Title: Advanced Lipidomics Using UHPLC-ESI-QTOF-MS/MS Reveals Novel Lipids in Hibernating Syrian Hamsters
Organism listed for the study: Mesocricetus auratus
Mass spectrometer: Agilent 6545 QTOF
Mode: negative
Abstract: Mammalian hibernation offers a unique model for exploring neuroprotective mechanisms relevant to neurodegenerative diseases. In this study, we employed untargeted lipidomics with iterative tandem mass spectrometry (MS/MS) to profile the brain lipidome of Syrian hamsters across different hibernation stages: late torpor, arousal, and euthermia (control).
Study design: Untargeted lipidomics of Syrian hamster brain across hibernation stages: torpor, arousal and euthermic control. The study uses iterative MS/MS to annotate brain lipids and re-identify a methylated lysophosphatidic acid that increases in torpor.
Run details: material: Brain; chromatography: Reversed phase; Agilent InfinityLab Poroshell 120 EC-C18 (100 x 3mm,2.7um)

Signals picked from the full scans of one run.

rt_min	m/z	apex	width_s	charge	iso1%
12.39	665.572	9.4e3	5	1	39
12.41	691.588	8.3e3	5	1	51
12.43	709.599	3.0e4	5	1	44
12.43	683.583	1.2e4	4	1	50
12.45	1056.799	6.9e3	4	1	62
12.45	735.614	5.0e3	4	1	50
12.45	685.555	4.0e3	5	1	44
12.46	734.666	5.0e3	7	1	56
12.46	992.803	4.3e3	5	1	63
12.48	479.483	7.9e3	5	1	40
12.48	666.639	4.1e3	4	1	43
12.50	708.651	4.2e4	4	1	45
12.50	711.625	9.8e3	4	1	46
12.52	1032.799	5.2e3	5	1	61
12.55	982.783	4.4e3	4	1	60
12.61	710.666	6.9e3	4	1	43
12.64	754.692	3.9e3	5	1	50
12.68	493.498	5.1e3	5	1	36
12.68	693.603	1.0e4	5	1	44
12.68	966.788	4.5e3	4	1	64
12.68	61.989	4.2e3	106	-	-
12.68	719.618	3.8e3	5	1	54
12.70	717.587	3.7e3	144	-	-
12.73	737.629	7.4e3	5	1	43
12.77	778.590	5.3e3	83	-	-
12.88	507.514	3.7e3	6	1	48
12.96	782.723	3.8e3	6	1	52
13.39	996.009	3.7e3	348	-	-
13.85	339.199	6.8e3	344	-	-
14.02	981.019	5.6e4	817	-	-
14.49	256.236	1.1e4	422	-	-
14.59	311.168	7.8e3	358	-	-
15.17	325.184	9.3e3	344	-	-
15.70	83.025	7.7e3	351	-	-
15.81	141.017	3.6e4	351	-	-
15.83	101.934	3.6e3	345	-	-
16.46	982.020	8.6e3	424	-	-
17.73	223.019	4.6e3	345	-	-
17.92	100.933	2.9e4	346	-	-
17.93	99.925	5.1e3	344	-	-
17.95	387.026	9.8e3	343	-	-
17.95	305.022	6.8e3	345	-	-
17.96	469.028	8.9e3	330	-	-
17.96	511.017	7.6e3	318	-	-
17.96	593.020	7.0e3	300	1	20
17.96	675.022	5.0e3	265	1	18
17.96	799.013	5.5e3	220	1	18
17.96	347.011	5.1e3	328	-	-
17.96	841.001	3.6e3	7	1	21
17.99	119.924	3.8e3	7	-	-
18.00	118.924	3.6e4	7	-	-
18.00	99.023	3.4e4	3	-	-
18.00	98.027	7.5e3	3	-	-
18.02	127.055	2.3e4	3	1	4
18.02	126.058	5.2e3	3	-	-
18.03	96.960	4.6e3	4	-	-
18.04	152.992	8.0e3	4	-	-
18.04	151.995	4.5e3	4	-	-
18.05	102.976	1.1e4	4	-	-
